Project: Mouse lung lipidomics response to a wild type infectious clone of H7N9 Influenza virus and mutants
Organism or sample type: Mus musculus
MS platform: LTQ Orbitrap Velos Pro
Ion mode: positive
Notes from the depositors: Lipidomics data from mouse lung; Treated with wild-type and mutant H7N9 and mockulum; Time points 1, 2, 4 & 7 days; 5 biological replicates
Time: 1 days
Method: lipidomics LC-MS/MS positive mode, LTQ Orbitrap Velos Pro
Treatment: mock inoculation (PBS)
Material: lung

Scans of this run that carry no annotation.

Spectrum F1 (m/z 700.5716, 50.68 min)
Mass: 683.577; 682.605; 642.621; 641.408; 640.524; 576.667; 538.566; 520.644; 364.352; 184.030
rel_int: 11; 100; 3; 3; 2; 3; 5; 14; 2; 8

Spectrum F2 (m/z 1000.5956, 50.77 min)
Mass: 991.611; 982.885; 941.551; 937.829; 915.655; 854.759; 839.314; 817.558; 816.631; 806.612; 732.725; 728.609; 645.749; 373.193
rel_int: 17; 100; 64; 15; 17; 24; 27; 20; 28; 34; 16; 36; 21; 26

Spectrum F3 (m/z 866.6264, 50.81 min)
Mass: 848.756; 828.739; 808.710; 807.652; 806.725; 768.628; 744.260; 728.777; 681.720; 655.688; 653.676; 568.348; 506.291; 184.092
rel_int: 62; 16; 38; 35; 14; 14; 7; 10; 100; 7; 8; 7; 9; 21

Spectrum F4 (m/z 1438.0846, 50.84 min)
Mass: 1379.160; 915.693; 889.736; 746.662; 732.628; 720.631; 707.397; 706.609
rel_int: 5; 6; 6; 15; 100; 14; 3; 88

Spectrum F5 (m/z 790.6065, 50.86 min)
Mass: 649.518; 605.549; 363.289; 264.268; 203.180; 184.073; 133.101; 121.101; 119.085; 107.086; 105.070; 95.086; 93.070; 91.054
rel_int: 18; 11; 12; 4; 3; 100; 3; 3; 4; 3; 3; 4; 4; 3

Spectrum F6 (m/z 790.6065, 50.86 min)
Mass: 772.678; 732.598; 730.436; 650.549; 649.550; 605.572; 183.998
rel_int: 5; 29; 2; 2; 100; 70; 6

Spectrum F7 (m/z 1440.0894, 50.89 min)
Mass: 1381.096; 916.653; 748.609; 747.611; 746.585; 734.597; 733.594; 732.600; 722.658; 721.601; 720.570; 708.573; 707.593; 706.612
rel_int: 12; 7; 8; 12; 8; 66; 100; 53; 8; 13; 8; 49; 90; 58

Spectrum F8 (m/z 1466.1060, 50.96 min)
Mass: 1407.181; 917.690; 916.691; 915.697; 748.640; 747.649; 746.639; 735.330; 734.612; 733.649; 732.674
rel_int: 5; 4; 6; 3; 9; 14; 9; 2; 59; 100; 62

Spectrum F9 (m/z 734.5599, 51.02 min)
Mass: 186.005; 184.987; 184.025
rel_int: 12; 29; 100

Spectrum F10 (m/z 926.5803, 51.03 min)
Mass: 908.669; 880.863; 867.872; 866.757; 826.732; 780.713; 665.445; 552.496; 551.322; 540.392; 488.373; 478.316; 302.026; 238.019
rel_int: 100; 15; 16; 44; 17; 14; 12; 17; 15; 22; 22; 22; 12; 11

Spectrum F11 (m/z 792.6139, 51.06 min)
Mass: 775.593; 774.583; 734.607; 733.630; 732.588; 651.573; 650.617; 623.622; 609.530; 607.597; 606.620; 605.618; 185.055; 184.007
rel_int: 8; 43; 75; 37; 9; 100; 8; 68; 8; 67; 14; 11; 9; 45

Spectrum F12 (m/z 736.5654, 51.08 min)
Mass: 187.081; 186.078; 185.077; 184.073; 125.000
rel_int: 7; 31; 31; 100; 3

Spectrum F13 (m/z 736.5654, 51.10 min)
Mass: 718.607; 677.510; 186.992; 186.013; 184.975; 184.012
rel_int: 5; 8; 9; 50; 49; 100

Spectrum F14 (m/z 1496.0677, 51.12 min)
Mass: 1437.194; 1130.981; 1130.115; 1129.094; 947.835; 790.690; 764.639; 763.779; 762.651; 748.679; 746.705; 734.626; 732.627; 706.753
rel_int: 19; 20; 26; 17; 16; 14; 100; 16; 18; 25; 24; 21; 95; 21

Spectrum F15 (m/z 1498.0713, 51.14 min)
Mass: 1480.055; 1439.338; 1131.825; 915.735; 766.668; 765.732; 764.630; 750.702; 748.767; 747.708; 746.618; 734.715; 733.683; 732.640
rel_int: 15; 26; 29; 14; 100; 35; 15; 12; 25; 11; 11; 14; 35; 52

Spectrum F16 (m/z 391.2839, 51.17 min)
Mass: 373.356; 279.863; 279.132; 261.118; 167.009; 148.989; 113.069
rel_int: 7; 5; 94; 18; 20; 100; 30

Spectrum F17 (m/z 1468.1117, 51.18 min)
Mass: 186.078; 185.077; 184.073; 125.000; 98.984
rel_int: 11; 21; 100; 9; 3

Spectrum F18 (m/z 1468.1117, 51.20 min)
Mass: 1409.160; 919.741; 918.715; 917.774; 750.697; 749.641; 748.635; 747.611; 746.609; 736.610; 735.620; 734.656; 733.656; 732.650
rel_int: 7; 2; 8; 5; 4; 11; 15; 10; 4; 26; 69; 100; 72; 27

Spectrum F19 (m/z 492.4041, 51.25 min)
Mass: 461.233; 453.679; 266.086; 208.944; 184.073; 149.023
rel_int: 6; 6; 5; 6; 100; 47

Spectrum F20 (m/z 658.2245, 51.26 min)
Mass: 313.095; 312.099; 311.098; 239.076; 238.080; 237.079; 163.060
rel_int: 5; 3; 5; 42; 30; 100; 8

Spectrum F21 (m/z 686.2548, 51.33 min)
Mass: 668.733; 637.285; 626.625; 609.305; 562.509; 431.127; 430.210; 429.124; 371.137; 357.144; 355.146; 343.070; 237.032; 184.033
rel_int: 10; 7; 10; 100; 8; 39; 32; 21; 12; 6; 10; 6; 6; 12

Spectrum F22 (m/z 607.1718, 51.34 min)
Mass: 589.461; 429.098; 385.085; 355.049; 311.808; 311.061; 281.040; 266.201; 265.273; 237.036; 207.075; 184.019; 162.980; 132.970
rel_int: 4; 3; 85; 4; 4; 73; 5; 4; 4; 100; 4; 4; 74; 6

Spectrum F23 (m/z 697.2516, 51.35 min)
Mass: 679.585; 678.930; 652.754; 651.522; 638.251; 599.582; 573.573; 572.548; 571.514; 551.649; 311.287; 185.075; 184.107
rel_int: 10; 2; 2; 4; 6; 2; 100; 30; 13; 6; 3; 2; 7

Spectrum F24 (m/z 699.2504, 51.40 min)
Mass: 682.074; 681.326; 640.427; 636.606; 571.636; 558.444; 504.039; 481.334; 480.253; 389.370; 388.176; 312.306; 311.352; 183.974
rel_int: 43; 89; 67; 32; 23; 44; 21; 44; 45; 100; 98; 22; 46; 26

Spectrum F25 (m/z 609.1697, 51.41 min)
Mass: 387.085; 386.097; 385.066; 313.023; 312.126; 311.062; 239.003; 238.057; 237.010; 184.005; 164.936; 163.972; 162.983; 133.003
rel_int: 72; 31; 37; 58; 31; 67; 69; 33; 100; 24; 29; 27; 92; 12

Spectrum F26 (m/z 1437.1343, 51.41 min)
Mass: 1378.223; 917.737; 916.768; 915.696; 888.818; 835.792; 746.639; 733.682; 732.609; 719.644; 706.442; 705.657; 704.752; 703.770
rel_int: 2; 4; 7; 100; 2; 4; 9; 7; 91; 4; 2; 68; 6; 4

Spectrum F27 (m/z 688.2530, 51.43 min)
Mass: 628.505; 564.499; 529.863; 511.621; 504.512; 392.246; 350.351; 310.273; 217.078; 184.073; 166.002; 161.875; 107.863; 104.107
rel_int: 11; 23; 7; 6; 16; 6; 6; 7; 5; 100; 5; 6; 6; 18

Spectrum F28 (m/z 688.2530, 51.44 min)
Mass: 671.574; 670.612; 669.740; 629.607; 628.547; 611.286; 610.530; 565.312; 564.571; 563.575; 547.543; 433.236; 431.229; 184.048
rel_int: 11; 20; 15; 49; 100; 34; 14; 10; 54; 11; 25; 16; 12; 33

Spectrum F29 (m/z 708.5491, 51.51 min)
Mass: 186.078; 185.077; 184.073; 125.000
rel_int: 12; 26; 100; 3

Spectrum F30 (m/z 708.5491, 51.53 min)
Mass: 690.608; 185.979; 184.972; 184.004
rel_int: 2; 18; 31; 100

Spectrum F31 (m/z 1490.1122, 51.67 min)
Mass: 1431.131; 941.721; 915.736; 784.611; 783.616; 782.608; 772.638; 758.613; 757.718; 746.631; 732.587; 708.649; 707.579; 706.599
rel_int: 8; 6; 6; 12; 16; 8; 16; 100; 4; 14; 94; 7; 14; 8

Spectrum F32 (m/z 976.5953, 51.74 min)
Mass: 958.808; 940.847; 937.382; 931.866; 917.700; 916.838; 902.853; 841.850; 793.835; 735.573; 497.480; 480.361; 362.196; 348.138
rel_int: 56; 78; 54; 47; 72; 100; 60; 83; 46; 79; 40; 47; 39; 57

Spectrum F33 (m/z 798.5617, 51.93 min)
Mass: 781.575; 780.595; 740.524; 739.542; 738.527; 657.549; 615.535; 614.553; 613.563; 496.425; 478.425; 414.269; 385.261; 183.974
rel_int: 3; 100; 9; 36; 29; 3; 7; 6; 6; 4; 7; 28; 6; 79

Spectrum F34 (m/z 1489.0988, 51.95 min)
Mass: 1430.239; 966.776; 965.752; 797.617; 796.642; 784.653; 783.627; 782.645; 756.670; 755.591; 721.613; 720.610; 707.577; 706.556
rel_int: 7; 10; 6; 14; 10; 5; 100; 88; 9; 5; 10; 10; 65; 76

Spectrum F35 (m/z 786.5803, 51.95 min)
Mass: 645.484; 623.502; 187.081; 186.078; 185.077; 184.073; 164.008; 125.000; 120.966
rel_int: 19; 5; 9; 35; 37; 100; 8; 5; 6

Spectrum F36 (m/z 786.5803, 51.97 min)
Mass: 768.385; 743.526; 727.571; 663.622; 645.645; 601.664; 478.459; 187.081; 185.990; 184.997; 184.019
rel_int: 4; 58; 11; 3; 50; 2; 3; 8; 45; 41; 100

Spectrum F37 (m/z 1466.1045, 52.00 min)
Mass: 1407.177; 917.750; 916.681; 915.590; 748.683; 747.703; 746.667; 734.604; 733.604; 732.574
rel_int: 6; 4; 6; 3; 11; 15; 8; 62; 100; 64

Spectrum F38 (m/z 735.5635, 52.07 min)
Mass: 187.081; 186.078; 185.077; 184.073; 125.000
rel_int: 2; 22; 30; 100; 3

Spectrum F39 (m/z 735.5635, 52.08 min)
Mass: 187.003; 186.028; 185.042; 184.048
rel_int: 3; 25; 36; 100

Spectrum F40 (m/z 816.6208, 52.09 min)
Mass: 798.660; 758.682; 757.584; 756.627; 675.608; 631.614; 630.617; 629.619; 184.017
rel_int: 7; 27; 2; 3; 100; 27; 3; 2; 10

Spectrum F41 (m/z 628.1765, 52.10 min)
Mass: 357.069; 313.095; 239.076; 238.080; 237.079; 223.063
rel_int: 2; 2; 44; 28; 100; 4

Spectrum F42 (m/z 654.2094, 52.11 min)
Mass: 637.380; 636.462; 635.571; 610.469; 608.522; 597.563; 595.496; 594.471; 388.225; 387.295; 341.364; 311.263; 237.127; 184.020
rel_int: 45; 87; 81; 29; 46; 31; 28; 55; 35; 78; 29; 26; 69; 100

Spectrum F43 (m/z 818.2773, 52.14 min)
Mass: 755.235; 741.187; 677.611; 676.674; 633.674; 519.129; 503.115; 445.131; 429.117; 371.091; 355.076; 341.014; 281.034; 184.150
rel_int: 27; 57; 19; 23; 8; 18; 100; 31; 65; 30; 27; 10; 28; 9

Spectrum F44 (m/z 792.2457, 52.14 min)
Mass: 757.257; 743.100; 651.564; 650.583; 649.634; 505.129; 504.201; 503.150; 447.171; 431.162; 429.077; 371.080; 281.049; 184.039
rel_int: 15; 43; 81; 100; 10; 22; 9; 9; 6; 12; 5; 4; 5; 7

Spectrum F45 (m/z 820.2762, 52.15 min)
Mass: 761.512; 757.287; 743.195; 742.519; 505.125; 504.195; 503.135; 447.107; 431.123; 430.205; 429.124; 373.164; 355.111; 281.092
rel_int: 97; 46; 81; 21; 100; 48; 46; 25; 47; 20; 37; 25; 23; 35

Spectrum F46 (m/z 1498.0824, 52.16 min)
Mass: 1439.066; 1269.088; 1131.900; 915.699; 792.754; 791.681; 766.658; 765.895; 746.780; 740.526; 734.806; 733.803; 732.651; 716.668
rel_int: 18; 12; 20; 13; 28; 14; 100; 12; 16; 13; 13; 14; 35; 16

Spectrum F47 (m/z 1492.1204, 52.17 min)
Mass: 1433.195; 917.752; 774.740; 773.650; 772.662; 760.645; 759.644; 758.638; 748.620; 747.709; 746.634; 734.611; 733.622; 732.616
rel_int: 11; 5; 9; 15; 7; 64; 100; 60; 9; 14; 9; 57; 87; 62

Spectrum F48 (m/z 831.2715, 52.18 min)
Mass: 772.493; 771.498; 648.503; 647.499; 626.523; 625.516; 339.290; 185.076; 184.073; 146.982
rel_int: 3; 10; 34; 69; 6; 13; 4; 5; 100; 50

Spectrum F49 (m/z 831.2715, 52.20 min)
Mass: 813.603; 812.619; 772.569; 771.576; 770.597; 648.503; 647.562; 184.028
rel_int: 4; 5; 51; 100; 5; 7; 13; 4

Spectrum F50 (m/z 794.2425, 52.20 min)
Mass: 468.953; 361.028; 358.068; 357.066; 355.068; 301.059; 285.010; 239.076; 238.078; 237.078; 185.077; 184.073; 149.044; 125.000
rel_int: 2; 4; 4; 9; 4; 4; 3; 5; 3; 5; 11; 100; 2; 2

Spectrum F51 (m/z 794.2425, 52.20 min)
Mass: 759.239; 745.252; 744.618; 652.656; 507.131; 506.150; 505.116; 433.099; 432.134; 431.093; 373.209; 357.075; 283.052; 184.133
rel_int: 41; 100; 25; 13; 35; 22; 29; 10; 10; 17; 10; 10; 10; 11

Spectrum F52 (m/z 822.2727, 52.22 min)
Mass: 804.660; 763.642; 762.624; 759.269; 745.251; 744.434; 507.120; 506.125; 505.144; 433.184; 432.190; 431.131; 283.087; 184.026
rel_int: 49; 31; 79; 65; 100; 39; 80; 55; 66; 42; 26; 38; 45; 32

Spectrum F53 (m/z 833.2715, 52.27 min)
Mass: 815.618; 814.777; 774.545; 773.675; 772.624; 650.636; 649.559; 648.596; 647.674; 356.316; 355.117; 207.073; 185.081; 184.065
rel_int: 10; 5; 12; 41; 8; 3; 4; 4; 6; 3; 4; 4; 6; 100

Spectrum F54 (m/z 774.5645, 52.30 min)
Mass: 757.624; 756.622; 716.624; 715.573; 714.679; 633.581; 591.627; 390.306; 389.197; 388.289; 387.328; 386.280; 184.780; 184.032
rel_int: 3; 76; 2; 19; 13; 10; 5; 2; 6; 100; 34; 6; 3; 73

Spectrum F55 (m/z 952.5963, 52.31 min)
Mass: 934.949; 934.237; 920.510; 918.721; 916.700; 871.835; 853.578; 816.530; 767.573; 765.719; 754.479; 696.472; 526.448; 353.261
rel_int: 100; 41; 25; 32; 24; 28; 37; 28; 36; 31; 46; 25; 33; 36

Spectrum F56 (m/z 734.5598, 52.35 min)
Mass: 186.039; 185.013; 184.037
rel_int: 11; 26; 100

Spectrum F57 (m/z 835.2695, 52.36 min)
Mass: 818.777; 817.925; 816.749; 776.689; 775.684; 747.655; 736.779; 651.545; 650.670; 649.704; 446.470; 207.993; 184.968; 184.017
rel_int: 3; 8; 8; 10; 9; 3; 5; 9; 20; 15; 3; 3; 16; 100

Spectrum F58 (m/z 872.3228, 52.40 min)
Mass: 855.531; 854.608; 853.698; 836.680; 813.521; 812.600; 811.652; 687.654; 616.357; 615.363; 503.362; 502.390; 478.418; 184.083
rel_int: 9; 100; 12; 13; 37; 73; 45; 34; 13; 15; 16; 15; 14; 29

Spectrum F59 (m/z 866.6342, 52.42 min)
Mass: 848.665; 808.738; 807.547; 806.699; 792.721; 790.598; 781.708; 768.708; 725.655; 690.723; 681.614; 650.528; 562.324; 184.075
rel_int: 35; 21; 23; 14; 11; 11; 15; 7; 15; 12; 100; 9; 7; 12

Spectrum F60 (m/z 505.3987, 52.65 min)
Mass: 489.181; 488.463; 487.545; 460.443; 459.321; 445.426; 442.363; 284.138; 283.154; 282.040; 281.042; 222.041; 221.160; 184.087
rel_int: 12; 56; 100; 60; 12; 36; 12; 11; 52; 13; 21; 11; 10; 13

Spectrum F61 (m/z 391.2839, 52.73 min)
Mass: 373.273; 279.100; 261.047; 166.955; 148.958; 113.076
rel_int: 6; 100; 20; 17; 95; 32

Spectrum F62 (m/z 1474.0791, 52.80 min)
Mass: 1417.382; 942.739; 941.783; 760.636; 759.690; 758.730; 756.795; 754.644; 744.819; 743.710; 732.848; 718.653; 717.727; 601.539
rel_int: 42; 62; 100; 21; 55; 68; 28; 36; 18; 16; 27; 50; 32; 17

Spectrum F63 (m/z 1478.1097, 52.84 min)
Mass: 1419.181; 941.638; 903.670; 805.694; 772.621; 759.580; 758.603; 734.592; 720.606
rel_int: 6; 6; 6; 2; 17; 2; 100; 11; 86

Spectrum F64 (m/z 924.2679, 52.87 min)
Mass: 889.156; 888.050; 864.514; 686.682; 651.276; 519.166; 503.122; 445.141; 429.121; 371.071; 355.107; 341.099; 283.211; 267.094
rel_int: 100; 10; 7; 4; 11; 5; 5; 19; 29; 11; 29; 9; 5; 5

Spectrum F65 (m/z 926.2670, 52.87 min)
Mass: 909.939; 908.697; 891.288; 890.293; 780.576; 503.845; 431.100; 430.026; 429.092; 373.062; 357.146; 355.186; 343.208; 281.022
rel_int: 10; 12; 100; 18; 19; 9; 14; 16; 52; 9; 9; 10; 12; 11

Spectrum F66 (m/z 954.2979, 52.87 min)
Mass: 891.412; 890.792; 651.295; 504.227; 445.287; 431.206; 430.212; 429.247; 373.172; 371.216; 357.144; 356.129; 355.091; 281.046
rel_int: 100; 65; 19; 22; 32; 50; 55; 89; 18; 31; 22; 23; 55; 16

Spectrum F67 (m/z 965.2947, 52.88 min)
Mass: 947.797; 919.497; 905.781; 849.535; 829.927; 782.955; 743.140; 708.458; 705.498; 687.135; 658.315; 600.643; 575.483; 425.270
rel_int: 100; 25; 66; 28; 32; 63; 16; 16; 21; 16; 25; 46; 18; 19

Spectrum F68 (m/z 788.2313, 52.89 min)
Mass: 745.478; 665.512; 647.500; 625.517; 603.533; 463.220; 339.290; 186.078; 185.077; 184.073; 164.008; 125.000; 120.966
rel_int: 4; 2; 63; 14; 5; 3; 8; 9; 13; 100; 29; 3; 21

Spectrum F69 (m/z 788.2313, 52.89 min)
Mass: 770.700; 745.546; 744.630; 728.603; 665.481; 647.545; 603.580; 445.133; 429.192; 371.120; 355.010; 185.951; 184.938; 183.989
rel_int: 4; 97; 3; 3; 7; 100; 21; 5; 3; 7; 5; 3; 3; 18

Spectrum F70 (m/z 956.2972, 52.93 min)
Mass: 938.765; 937.852; 893.160; 631.815; 506.259; 447.161; 433.143; 432.136; 431.241; 430.136; 429.093; 359.107; 357.306; 356.154
rel_int: 55; 30; 73; 31; 36; 34; 31; 58; 84; 75; 69; 35; 100; 43

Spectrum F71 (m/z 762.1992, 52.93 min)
Mass: 719.462; 621.484; 187.081; 186.077; 185.077; 184.073; 164.008
rel_int: 2; 8; 4; 22; 31; 100; 3

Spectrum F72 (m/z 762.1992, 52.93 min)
Mass: 719.534; 621.527; 447.101; 445.108; 431.098; 373.097; 372.097; 371.086; 357.074; 356.068; 355.069; 186.046; 185.025; 184.013
rel_int: 26; 31; 13; 9; 9; 24; 13; 24; 17; 9; 20; 32; 38; 100

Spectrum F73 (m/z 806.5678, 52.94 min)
Mass: 788.475; 748.429; 747.561; 746.594; 745.594; 623.569; 622.690; 621.600; 184.024
rel_int: 5; 3; 90; 41; 4; 15; 4; 2; 100

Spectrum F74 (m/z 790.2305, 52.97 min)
Mass: 772.646; 747.670; 746.630; 741.209; 649.588; 648.651; 605.622; 604.752; 550.433; 503.269; 184.039
rel_int: 3; 4; 12; 3; 100; 13; 41; 4; 4; 2; 32

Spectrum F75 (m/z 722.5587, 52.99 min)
Mass: 186.078; 185.077; 184.073; 125.000
rel_int: 11; 25; 100; 3

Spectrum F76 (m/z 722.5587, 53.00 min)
Mass: 704.524; 624.632; 598.508; 597.483; 364.211; 362.206; 359.277; 185.966; 184.984; 183.990
rel_int: 4; 2; 26; 2; 8; 18; 3; 12; 28; 100

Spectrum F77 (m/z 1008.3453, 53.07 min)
Mass: 991.720; 990.858; 989.996; 964.821; 948.673; 921.614; 905.633; 829.793; 804.796; 792.587; 762.645; 584.337; 483.540; 478.472
rel_int: 26; 100; 73; 26; 38; 28; 26; 26; 32; 26; 27; 26; 25; 46

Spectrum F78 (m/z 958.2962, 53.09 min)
Mass: 940.331; 898.708; 895.353; 894.618; 656.180; 449.208; 434.212; 433.213; 432.167; 431.131; 359.018; 358.075; 357.117; 356.145
rel_int: 77; 85; 94; 60; 37; 48; 57; 100; 47; 73; 68; 39; 96; 55

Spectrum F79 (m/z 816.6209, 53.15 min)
Mass: 799.659; 798.724; 773.566; 758.617; 757.574; 756.620; 675.615; 674.905; 631.641; 630.631; 629.612; 184.099
rel_int: 3; 15; 5; 100; 6; 3; 95; 4; 61; 7; 5; 19

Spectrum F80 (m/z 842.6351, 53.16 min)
Mass: 701.547; 659.505; 657.572; 305.980; 207.053; 184.073; 146.983; 125.000; 104.107
rel_int: 2; 4; 4; 16; 12; 100; 2; 2; 2

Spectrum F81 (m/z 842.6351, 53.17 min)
Mass: 824.640; 784.695; 783.555; 782.719; 701.631; 659.468; 657.634; 656.613; 655.747; 586.300; 572.427; 305.905; 206.992; 183.945
rel_int: 13; 3; 18; 4; 31; 3; 100; 15; 5; 4; 3; 5; 3; 10

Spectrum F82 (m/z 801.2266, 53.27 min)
Mass: 783.634; 782.660; 758.566; 757.575; 743.711; 742.632; 741.604; 678.508; 660.701; 659.613; 415.299; 414.373; 382.162; 184.018
rel_int: 54; 66; 25; 42; 21; 33; 27; 27; 32; 52; 12; 22; 28; 100

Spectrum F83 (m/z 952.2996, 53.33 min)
Mass: 935.227; 933.810; 892.654; 889.216; 888.020; 701.472; 651.137; 519.257; 445.200; 429.077; 371.195; 355.058; 341.054; 281.090
rel_int: 11; 8; 8; 33; 19; 11; 13; 10; 20; 100; 35; 64; 32; 18

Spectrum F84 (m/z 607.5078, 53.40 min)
Mass: 590.494; 589.572; 552.195; 551.356; 495.309; 309.244; 279.220; 277.323; 267.266; 265.223
rel_int: 7; 13; 3; 100; 9; 3; 66; 3; 3; 3

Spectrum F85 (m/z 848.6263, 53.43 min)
Mass: 831.754; 830.633; 803.796; 790.637; 789.579; 788.625; 785.802; 725.710; 663.711; 609.674; 564.363; 488.410; 300.090; 184.002
rel_int: 53; 100; 23; 50; 68; 32; 16; 19; 45; 18; 20; 16; 19; 34

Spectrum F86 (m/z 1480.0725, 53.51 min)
Mass: 1421.188; 905.931; 774.675; 772.758; 760.710; 759.642; 758.635; 748.240; 746.717; 734.669; 722.614; 721.606; 720.723; 690.552
rel_int: 21; 11; 13; 14; 65; 100; 58; 19; 13; 12; 48; 80; 69; 13

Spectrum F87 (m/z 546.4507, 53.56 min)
Mass: 529.683; 528.419; 511.507; 510.622; 501.304; 488.517; 487.397; 486.471; 483.393; 473.419; 465.415; 447.325; 403.325; 264.309
rel_int: 100; 39; 4; 7; 9; 3; 3; 5; 12; 3; 6; 90; 3; 12

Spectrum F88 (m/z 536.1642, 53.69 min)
Mass: 415.037; 359.029; 344.977; 341.018; 326.966; 299.062; 281.051; 239.095; 225.043; 223.064; 221.085; 167.056; 149.045; 147.066
rel_int: 51; 17; 25; 11; 7; 100; 80; 6; 4; 11; 13; 13; 58; 5

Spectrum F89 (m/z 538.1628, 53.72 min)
Mass: 417.035; 361.026; 346.974; 301.059; 300.062; 299.062; 283.048; 282.052; 281.051; 223.065; 221.084; 167.055; 151.042; 149.045
rel_int: 79; 21; 30; 100; 36; 83; 72; 31; 71; 14; 15; 16; 24; 86

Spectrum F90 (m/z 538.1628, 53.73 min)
Mass: 521.116; 505.152; 283.037; 282.031; 281.048
rel_int: 100; 37; 11; 5; 8

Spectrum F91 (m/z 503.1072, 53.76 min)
Mass: 415.037; 362.278; 359.029; 344.976; 341.018; 326.966; 299.062; 281.051; 264.269; 239.095; 221.084; 167.055; 149.045; 147.066
rel_int: 19; 3; 17; 47; 11; 11; 71; 54; 4; 8; 18; 21; 100; 9
